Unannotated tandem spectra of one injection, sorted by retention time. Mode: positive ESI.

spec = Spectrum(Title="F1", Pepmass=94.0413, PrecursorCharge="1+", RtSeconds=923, msms=[(94.0413, 100), (66.0465, 14), (92.0577, 2), (53.0388, 2), (65.0385, 2)])

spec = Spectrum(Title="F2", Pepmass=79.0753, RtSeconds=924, msms=[(63.9978, 100), (61.0107, 33), (62.0186, 8), (62.9900, 4)])

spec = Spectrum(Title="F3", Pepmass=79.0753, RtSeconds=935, msms=[(63.9978, 100), (61.0107, 33), (62.0186, 8), (62.9900, 3)])

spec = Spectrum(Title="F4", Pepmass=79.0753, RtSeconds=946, msms=[(63.9978, 100), (61.0107, 35), (62.0186, 7), (62.9900, 3)])

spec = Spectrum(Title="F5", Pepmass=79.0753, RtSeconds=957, msms=[(63.9978, 100), (61.0107, 35), (62.0185, 8), (62.9899, 4)])

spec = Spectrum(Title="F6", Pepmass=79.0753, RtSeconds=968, msms=[(63.9978, 100), (61.0108, 36), (62.0186, 10), (62.9899, 3)])

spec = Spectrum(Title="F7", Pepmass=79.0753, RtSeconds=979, msms=[(63.9978, 100), (61.0107, 34), (62.0185, 8), (62.9899, 5)])

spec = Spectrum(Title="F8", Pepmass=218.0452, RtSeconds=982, msms=[(218.0455, 100), (176.0510, 20), (114.0913, 2), (158.1042, 1), (200.1148, 1)])

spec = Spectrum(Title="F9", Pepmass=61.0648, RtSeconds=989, msms=[(61.0649, 100), (61.0398, 36), (61.0479, 15)])

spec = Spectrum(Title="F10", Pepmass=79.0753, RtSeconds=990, msms=[(63.9978, 100), (61.0108, 32), (62.0186, 8), (62.9900, 3)])

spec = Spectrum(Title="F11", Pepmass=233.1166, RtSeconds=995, msms=[(173.0960, 100), (215.1063, 58), (187.1116, 38), (151.0323, 38), (173.1324, 36), (187.1480, 33), (111.0440, 32), (215.1428, 30), (159.1168, 21), (145.1011, 17), (205.1584, 13), (205.0648, 13), (171.0804, 12), (177.0911, 11), (197.0959, 11), (191.1429, 11), (175.1116, 10), (131.0853, 10), (133.1010, 10), (107.0854, 9), (191.1066, 9), (159.0804, 9), (105.0698, 9), (83.0491, 9), (119.0855, 8), (147.1168, 8), (197.1325, 8), (149.0961, 8)])

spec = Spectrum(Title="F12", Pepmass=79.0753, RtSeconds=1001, msms=[(63.9978, 100), (61.0108, 35), (62.0185, 9), (62.9901, 4)])

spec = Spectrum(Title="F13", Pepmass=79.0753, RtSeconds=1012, msms=[(63.9978, 100), (61.0107, 36), (62.0186, 8)])

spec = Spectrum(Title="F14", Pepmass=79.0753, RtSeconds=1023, msms=[(63.9978, 100), (61.0107, 34), (62.0186, 7)])

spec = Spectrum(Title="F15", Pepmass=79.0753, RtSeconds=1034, msms=[(63.9978, 100), (61.0107, 33), (62.0185, 8), (62.9900, 4)])

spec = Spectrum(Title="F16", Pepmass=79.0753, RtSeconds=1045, msms=[(63.9978, 100), (61.0107, 38), (62.0185, 8), (62.9900, 3)])

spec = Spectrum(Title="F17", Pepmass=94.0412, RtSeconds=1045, msms=[(94.0413, 100), (66.0464, 14), (92.0576, 3), (53.0387, 2), (58.9600, 1)])

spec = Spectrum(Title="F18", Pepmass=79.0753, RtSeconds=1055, msms=[(63.9978, 100), (61.0107, 32), (62.0186, 7)])

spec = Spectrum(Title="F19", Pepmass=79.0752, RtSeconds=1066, msms=[(63.9978, 100), (61.0107, 32), (62.0186, 8), (62.9900, 4)])

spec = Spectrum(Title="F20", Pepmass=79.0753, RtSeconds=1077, msms=[(63.9978, 100), (61.0107, 35), (62.0186, 9), (62.9899, 4)])

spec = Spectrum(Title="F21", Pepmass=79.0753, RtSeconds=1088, msms=[(63.9978, 100), (61.0107, 31), (62.0186, 9), (62.9899, 3)])

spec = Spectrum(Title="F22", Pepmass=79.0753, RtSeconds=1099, msms=[(63.9978, 100), (61.0107, 32), (62.0185, 6), (62.9899, 4)])

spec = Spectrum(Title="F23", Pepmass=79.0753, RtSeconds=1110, msms=[(63.9978, 100), (61.0107, 32), (62.0185, 8)])

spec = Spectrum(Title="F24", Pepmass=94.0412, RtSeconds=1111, msms=[(94.0413, 100), (66.0465, 14), (65.0385, 2), (92.0576, 2), (53.0387, 2)])

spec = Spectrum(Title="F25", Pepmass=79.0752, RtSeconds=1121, msms=[(63.9978, 100), (61.0108, 38), (62.0186, 8), (62.9900, 3)])

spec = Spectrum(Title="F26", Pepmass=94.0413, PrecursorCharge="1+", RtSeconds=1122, msms=[(94.0413, 100), (66.0465, 15), (65.0386, 4), (92.0575, 2)])

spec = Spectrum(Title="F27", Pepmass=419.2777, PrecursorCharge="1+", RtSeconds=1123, msms=[(355.2622, 100), (327.2310, 74), (419.2751, 54), (135.1167, 35), (121.1010, 34), (107.0854, 33), (383.2575, 31), (147.1166, 28), (373.2735, 27), (109.1013, 22), (337.2516, 21), (233.1534, 21), (167.1066, 20), (159.1166, 18), (123.1168, 18), (161.1321, 17), (365.2469, 17), (145.1012, 16), (187.1477, 16), (95.0854, 16), (401.2696, 15), (133.1012, 15), (299.2359, 14), (189.1637, 13), (345.2417, 13), (149.1323, 13), (281.2257, 12), (173.1324, 11)])

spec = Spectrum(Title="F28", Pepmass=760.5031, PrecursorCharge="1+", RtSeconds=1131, msms=[(131.0702, 100), (59.0493, 74), (103.0753, 18), (117.0909, 12), (115.0753, 3), (175.1328, 3), (57.0336, 3)])

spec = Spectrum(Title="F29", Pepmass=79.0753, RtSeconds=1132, msms=[(63.9978, 100), (61.0107, 36), (62.0186, 7), (62.9899, 4)])

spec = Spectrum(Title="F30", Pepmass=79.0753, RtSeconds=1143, msms=[(63.9978, 100), (61.0107, 37), (62.0186, 7)])

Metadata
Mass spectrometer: Q Exactive HF
Study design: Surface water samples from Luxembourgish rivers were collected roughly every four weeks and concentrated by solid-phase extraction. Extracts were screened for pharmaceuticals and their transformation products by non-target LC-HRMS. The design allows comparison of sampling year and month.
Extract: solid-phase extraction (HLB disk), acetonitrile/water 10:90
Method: LC-HRMS Q Exactive HF, positive mode
Material: river surface water
Setting: river, Luxembourg monitoring
Study: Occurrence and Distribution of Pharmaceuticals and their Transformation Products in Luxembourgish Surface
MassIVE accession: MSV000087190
